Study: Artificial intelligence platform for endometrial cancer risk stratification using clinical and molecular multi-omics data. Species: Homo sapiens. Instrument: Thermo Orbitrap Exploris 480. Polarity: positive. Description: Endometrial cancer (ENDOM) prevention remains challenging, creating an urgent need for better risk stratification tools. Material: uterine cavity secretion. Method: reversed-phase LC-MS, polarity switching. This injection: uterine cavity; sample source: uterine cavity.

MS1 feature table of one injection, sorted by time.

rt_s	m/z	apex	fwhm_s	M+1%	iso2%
254	446.296	1.8e6	3	26	-
254	517.294	5.9e5	3	46	-
254	218.970	5.1e5	7	-	-
255	613.341	2.5e6	3	33	-
255	591.359	1.1e6	3	24	-
255	629.314	9.4e5	3	63	-
255	364.187	7.6e5	5	-	-
255	622.364	7.1e5	3	-	-
255	712.432	6.1e5	4	-	-
256	891.456	6.7e5	3	-	-
256	668.594	6.4e5	5	-	-
256	668.844	6.1e5	3	-	-
256	111.081	5.7e5	9	-	-
256	948.463	5.1e5	5	-	-
256	475.605	5.3e5	3	86	-
257	123.117	2.9e6	4	10	-
257	107.086	1.4e6	4	-	-
257	692.406	1.4e6	3	39	-
257	387.729	7.6e5	3	-	-
257	151.112	6.1e5	4	-	-
257	697.362	5.6e5	4	-	-
257	91.054	5.0e5	4	-	-
258	545.328	2.2e6	3	26	-
258	347.160	1.7e6	3	-	-
258	529.229	1.2e6	4	-	-
258	626.804	7.0e5	3	41	-
258	539.270	7.0e5	4	83	-
258	890.454	6.6e5	5	148	-
258	652.412	8.5e6	4	28	7
258	490.322	2.3e6	3	29	-
258	282.168	2.2e6	4	-	-
258	657.367	1.8e6	3	31	-
258	468.144	1.1e6	3	-	-
258	326.710	1.1e6	3	24	-
258	85.029	1.0e6	4	-	-
258	318.196	1.0e6	4	50	-
258	223.094	8.9e5	4	-	-
258	635.385	5.9e5	3	-	-
258	530.757	5.9e5	3	62	-
258	201.112	5.5e5	3	-	-
259	210.059	9.0e5	5	-	-
259	269.137	6.2e5	5	-	-
260	98.975	6.9e6	21	-	-
260	736.433	1.4e6	3	35	-
260	368.720	6.5e5	3	-	-
260	741.388	5.6e5	3	-	-
260	703.363	5.1e5	4	-	-
261	696.438	4.7e6	3	36	12
261	589.355	1.6e6	3	27	-
261	348.723	1.4e6	3	46	-
261	701.393	1.0e6	3	36	-
261	340.209	9.8e5	3	-	-
261	357.236	8.8e5	3	-	-
262	534.349	2.3e6	4	29	-
262	780.459	9.6e5	3	36	-
262	494.248	9.4e5	3	54	-
262	390.733	7.4e5	3	30	-
262	399.246	6.4e5	3	-	-
263	233.096	5.5e5	5	-	-
263	239.126	5.1e5	13	-	-
264	347.124	5.6e6	4	22	-
264	740.464	2.8e6	3	38	13
264	370.736	1.7e6	3	37	-
264	379.249	1.2e6	3	27	-
264	369.106	1.0e6	5	-	-
264	362.222	7.3e5	3	30	-
264	745.419	7.0e5	3	-	-
264	863.951	6.0e5	4	-	-
264	565.603	5.2e5	4	108	-
264	632.023	2.3e6	4	114	-
264	633.383	1.1e6	3	33	-
264	603.792	8.1e5	3	62	-
264	123.080	6.6e5	15	-	-
265	578.375	2.7e6	3	25	-
265	863.701	9.2e5	5	-	-
265	421.259	8.0e5	3	51	-
265	412.746	7.6e5	3	42	-
266	401.262	1.9e6	4	44	-
266	277.119	5.2e5	4	-	-
266	384.236	5.1e5	4	-	-
266	675.818	9.7e6	4	63	-
266	632.302	4.0e6	4	70	-
266	686.808	2.4e6	4	77	-
266	784.490	2.0e6	3	40	-
266	843.627	1.8e6	5	20	-
266	611.969	1.6e6	4	90	-
266	861.386	1.5e6	7	60	-
266	392.749	1.4e6	4	47	-
266	843.376	1.2e6	7	98	-
266	207.099	1.1e6	3	-	-
266	167.107	1.0e6	3	-	-
266	643.293	9.7e5	3	59	-
266	139.112	8.8e5	3	-	-
266	549.295	8.4e5	3	89	-
266	121.101	7.6e5	4	-	-
266	860.885	7.5e5	5	-	-
266	459.229	6.6e5	3	52	-
266	107.086	6.4e5	5	-	-
266	460.208	5.5e5	3	-	-
266	697.799	5.3e5	4	-	-
266	789.447	5.2e5	3	-	-
267	681.277	1.9e6	5	53	-
267	861.136	1.6e6	5	91	-
267	443.272	1.3e6	3	28	-
267	434.759	9.4e5	2	37	-
267	711.685	8.7e5	3	81	-
267	844.128	8.6e5	5	-	-
267	677.406	8.3e5	3	42	-
267	823.439	7.7e5	6	83	-
267	534.266	6.9e5	3	-	-
267	868.511	6.0e5	3	-	-
267	660.302	5.8e5	3	-	-
268	779.841	9.7e6	3	74	-
268	158.013	5.5e6	141	-	-
268	790.831	2.5e6	4	89	-
268	692.810	2.2e6	3	64	-
268	90.526	1.9e6	9	-	-
268	787.824	1.8e6	3	72	-
268	85.428	1.4e6	3	-	-
268	520.229	1.0e6	3	83	-
268	795.808	1.0e6	3	57	-
268	85.484	1.0e6	3	-	-
268	801.821	9.5e5	4	68	-
268	525.552	9.2e5	3	-	-
268	843.125	8.4e5	5	-	-
268	798.814	7.7e5	3	95	-
268	406.248	5.9e5	3	-	-
268	809.806	5.8e5	3	65	-
268	806.799	5.6e5	4	-	-
268	703.801	5.6e5	3	69	-
268	598.799	6.5e6	4	64	-
268	423.275	2.8e6	3	56	-
268	622.401	2.7e6	3	34	-
268	494.285	2.4e6	4	78	-
268	414.762	2.0e6	3	40	-
268	828.516	1.8e6	3	38	-
268	609.790	1.5e6	3	55	-
268	548.783	1.4e6	9	70	-
268	229.009	5.6e5	3	-	-
269	551.798	1.3e6	5	64	-
269	465.286	1.2e6	3	42	-
269	1005.456	1.0e6	3	-	-
269	475.326	5.9e5	3	27	-
269	211.144	5.3e5	3	-	-
270	541.286	3.8e6	3	60	-
270	552.276	6.6e5	4	59	-
270	445.289	3.3e6	3	46	-
270	271.152	2.4e6	6	-	-
270	666.427	1.6e6	3	37	-
270	436.775	1.4e6	3	46	-
270	872.543	1.2e6	3	-	-
270	874.398	5.9e5	3	-	-
270	721.433	5.2e5	3	-	-
271	487.299	1.0e6	5	-	-
271	669.857	1.0e6	4	71	-
272	443.227	6.2e5	3	-	-
272	467.301	4.1e6	4	45	-
272	470.761	1.7e6	3	45	-
272	458.788	1.4e6	3	54	-
272	916.568	8.1e5	3	39	-
272	128.045	7.5e5	3	-	-
272	562.344	6.8e5	7	-	-
272	469.779	5.6e5	4	-	-
273	733.331	9.5e6	4	81	-
273	744.322	2.9e6	4	67	-
273	275.049	2.2e6	4	-	-
273	710.453	1.1e6	4	-	-
273	584.357	9.2e5	7	67	-
273	509.312	7.3e5	3	59	-
273	752.305	5.8e5	3	73	-
273	872.133	5.2e5	7	88	-
273	736.874	5.1e5	3	80	-
274	491.792	8.8e5	3	32	-
274	960.594	7.4e5	3	40	-
274	755.313	7.4e5	3	85	-
274	872.384	6.1e5	4	64	-
274	251.126	6.0e5	8	-	-
274	489.315	5.4e6	4	49	-
274	173.081	5.4e6	4	11	-
274	79.018	4.0e6	35	-	-
274	155.070	1.2e6	3	-	-
274	480.801	1.1e6	3	48	-
274	606.370	1.0e6	7	69	-
274	111.044	7.8e5	4	-	-
274	531.325	5.5e5	3	-	-
275	754.479	8.0e5	3	-	-
275	156.011	7.9e5	115	-	-
275	988.500	5.4e5	7	-	-
275	377.744	5.0e5	3	-	-
276	511.328	6.2e6	3	57	-
276	628.383	1.1e6	5	59	-
276	502.814	1.1e6	4	-	-
276	513.806	9.3e5	4	-	-
276	463.706	2.0e6	5	47	-
277	533.341	7.9e6	4	55	-
277	650.396	1.3e6	5	57	-
277	535.818	1.1e6	3	-	-
278	210.110	2.3e6	3	-	-
278	170.118	1.7e6	3	-	-
278	672.409	1.5e6	4	64	-
278	524.828	9.1e5	3	79	-
278	798.505	6.1e5	3	-	-
278	408.270	5.9e5	3	-	-
278	450.040	6.6e6	5	20	7
278	339.047	5.5e6	5	15	10
278	304.212	4.3e6	3	15	-
278	215.049	4.0e6	5	7	-
278	694.422	1.3e6	5	64	-
278	472.022	1.1e6	5	-	-
278	171.059	9.4e5	4	-	-
278	300.178	8.3e5	7	-	-
278	411.006	8.1e5	5	-	-
278	197.038	7.1e5	5	-	-
278	389.024	6.5e5	5	-	-
278	254.137	5.7e5	3	-	-
279	555.354	9.1e6	5	55	-
279	445.085	2.1e6	5	19	-
279	367.042	1.8e6	5	16	-
279	557.832	1.5e6	3	46	-
279	546.841	1.4e6	3	47	-
279	430.283	6.6e5	3	-	-
279	655.699	6.3e5	3	92	-
279	443.323	5.4e5	3	-	-
280	716.435	1.1e6	5	70	-
280	361.139	5.6e6	3	21	-
280	579.845	1.5e6	3	58	-
280	568.853	1.3e6	3	50	-
280	840.952	1.1e6	4	91	-
280	383.121	8.8e5	4	-	-
281	738.448	9.8e5	5	67	-
281	560.970	7.3e5	4	75	-
281	452.296	6.4e5	3	-	-
282	599.380	1.0e7	3	64	-
282	601.857	1.6e6	3	57	-
282	252.157	1.4e6	4	-	-
282	97.991	1.2e6	126	-	-
282	590.867	8.8e5	5	77	-
282	212.165	8.7e5	3	-	-
282	760.461	7.2e5	5	82	-
282	512.985	5.6e5	3	58	-
282	399.922	5.5e5	3	63	-
282	604.336	5.3e5	3	-	-
282	665.854	2.3e6	4	53	-
282	251.186	1.7e6	7	-	-
282	420.274	1.4e6	3	48	-
282	474.309	1.0e6	5	-	-
282	271.116	6.6e5	5	-	-
283	623.871	1.6e6	3	83	-
283	735.739	1.3e6	3	153	-
283	414.598	1.1e6	3	57	-
283	612.880	1.0e6	4	62	-
283	919.954	7.0e5	3	143	-
283	782.475	5.8e5	3	70	-
284	808.833	3.1e6	5	79	-
284	779.897	2.8e6	3	74	-
284	429.273	1.5e6	3	63	-
284	520.267	1.4e6	3	56	-
284	819.824	9.5e5	5	89	-
284	423.598	6.4e5	2	-	-
284	726.735	1.0e7	4	112	-
284	545.554	4.5e6	4	-	-
284	304.212	2.8e6	3	13	-
284	434.949	2.0e6	3	55	-
284	734.063	1.5e6	4	128	-
284	853.402	1.4e6	5	74	-
284	645.884	1.3e6	4	100	-
284	546.056	1.1e6	4	-	-
284	634.893	8.6e5	3	74	-
284	243.157	8.6e5	3	-	-
284	791.387	5.9e5	3	-	-
284	741.389	5.6e5	3	115	-
284	221.126	5.1e5	3	-	-
285	665.419	9.7e6	4	64	-
285	545.304	3.5e6	4	69	-
285	449.624	3.4e6	3	54	-
285	443.949	2.2e6	3	56	-
285	569.271	2.1e6	5	91	-
285	657.408	6.1e5	4	-	-
285	1089.600	5.1e5	3	103	-
286	489.582	8.8e5	4	80	-
286	438.273	7.6e5	3	-	-
286	687.432	9.3e6	3	67	-
286	464.300	4.3e6	3	70	-
286	458.624	1.7e6	5	67	-
286	689.910	1.6e6	3	77	-
286	733.869	9.1e5	3	-	-
286	181.029	8.8e5	128	-	-
286	238.108	7.6e5	3	-	-
286	466.286	5.7e5	3	-	-
286	452.948	5.5e5	3	-	-
286	120.081	5.1e5	6	-	-
287	709.445	8.2e6	4	72	-
287	478.975	5.3e6	4	64	-
287	212.092	2.1e6	5	-	-
287	473.299	2.0e6	3	97	-
287	711.923	1.4e6	3	67	-
287	460.208	9.9e5	3	-	-
287	480.627	8.0e5	3	74	-
287	724.315	7.8e5	4	-	-
287	150.091	6.9e5	3	-	-
287	714.399	6.4e5	3	101	-
287	192.102	6.0e5	4	-	-
288	565.295	1.6e6	4	-	-
288	565.094	1.3e6	3	-	-
288	565.695	5.7e5	4	-	-
288	774.082	5.4e5	5	-	-
288	493.650	7.0e6	3	67	-
288	731.459	6.2e6	3	80	-
288	706.367	3.3e6	4	63	-
288	487.975	2.0e6	4	73	-
288	276.127	2.0e6	3	-	-
288	706.116	2.0e6	4	110	-
288	941.152	1.2e6	3	134	-
288	495.302	1.1e6	3	-	-
288	733.935	1.0e6	4	100	-
288	565.495	1.0e6	3	-	-
288	176.023	8.2e5	124	-	-
289	508.326	7.7e6	4	88	-
289	753.471	6.0e6	3	66	-
289	765.078	3.6e6	4	130	-
289	242.284	2.8e6	4	19	-
289	90.526	2.2e6	64	-	-
289	98.512	2.2e6	102	-	-
289	798.818	2.2e6	5	92	-
289	502.650	1.9e6	3	128	-
289	755.948	1.6e6	3	73	-
289	795.811	1.5e6	3	70	-
289	574.311	1.5e6	3	-	-
289	123.117	1.2e6	4	-	-
289	509.978	9.2e5	3	111	-
289	574.061	9.0e5	4	99	-
289	274.202	8.5e5	3	-	-
289	1071.332	7.8e5	5	-	-
289	325.249	6.4e5	8	-	-
289	86.371	6.3e5	3	-	-
289	772.405	5.7e5	4	156	-
289	107.086	5.4e5	5	-	-
290	787.827	1.0e7	4	77	-
290	524.653	1.2e6	3	68	-
290	1071.710	9.7e5	11	-	-
290	952.299	9.5e5	5	-	-
290	952.965	8.8e5	8	-	-
290	86.316	8.7e5	3	-	-
290	637.283	7.3e5	3	-	-
290	806.801	6.9e5	3	130	-
290	1019.120	6.5e5	3	-	-
290	809.805	6.5e5	3	131	-
290	523.001	7.2e6	4	78	-
290	775.485	4.6e6	3	86	-
290	517.326	1.7e6	3	79	-
290	952.853	1.6e6	7	-	-
290	777.962	9.2e5	3	111	-
290	800.477	7.8e5	3	-	-
290	714.644	7.5e5	5	-	-
290	768.326	6.2e5	5	-	-
290	536.783	5.5e5	3	-	-
291	537.677	8.0e6	3	75	-
291	797.498	3.9e6	3	69	-
291	532.001	2.0e6	3	-	-
291	539.328	1.2e6	3	-	-
291	953.248	8.9e5	3	-	-
291	953.049	8.8e5	3	-	-
291	714.810	8.3e5	13	-	-
291	910.378	7.8e5	5	-	-
291	83.086	6.3e5	153	-	-
292	552.352	6.8e6	4	88	-
292	819.511	2.8e6	3	91	-
292	845.386	1.2e6	3	92	-
292	547.011	1.1e6	3	-	-
292	549.058	8.7e5	4	-	-
292	548.808	8.0e5	5	62	-
292	857.169	7.1e5	6	-	-
292	567.028	6.8e6	4	83	-
292	842.025	1.7e6	3	56	-
292	731.408	1.6e6	5	124	-
292	779.610	1.5e6	11	-	-
292	952.633	1.2e6	17	-	-
292	952.522	1.2e6	10	-	-
292	714.726	1.0e6	13	-	-
292	561.352	1.0e6	3	106	-
292	569.014	8.4e5	3	-	-
292	857.770	7.7e5	13	-	-
292	201.112	7.2e5	4	-	-
292	554.338	7.1e5	4	-	-
292	844.000	6.5e5	3	78	-
293	581.703	7.4e6	3	65	-
293	665.326	1.7e6	3	61	-
293	863.538	1.6e6	5	87	-
293	827.380	1.5e6	4	62	-
293	857.569	1.4e6	5	-	-
293	583.354	1.3e6	3	64	-
293	576.027	1.3e6	3	71	-
293	659.979	7.6e5	8	-	-
294	596.378	5.6e6	4	96	-
294	791.672	3.3e6	3	-	-
294	791.421	3.1e6	3	66	-
294	885.550	1.3e6	3	40	-
294	952.410	1.2e6	9	152	-
294	633.338	1.1e6	4	-	-
294	792.173	9.7e5	4	-	-
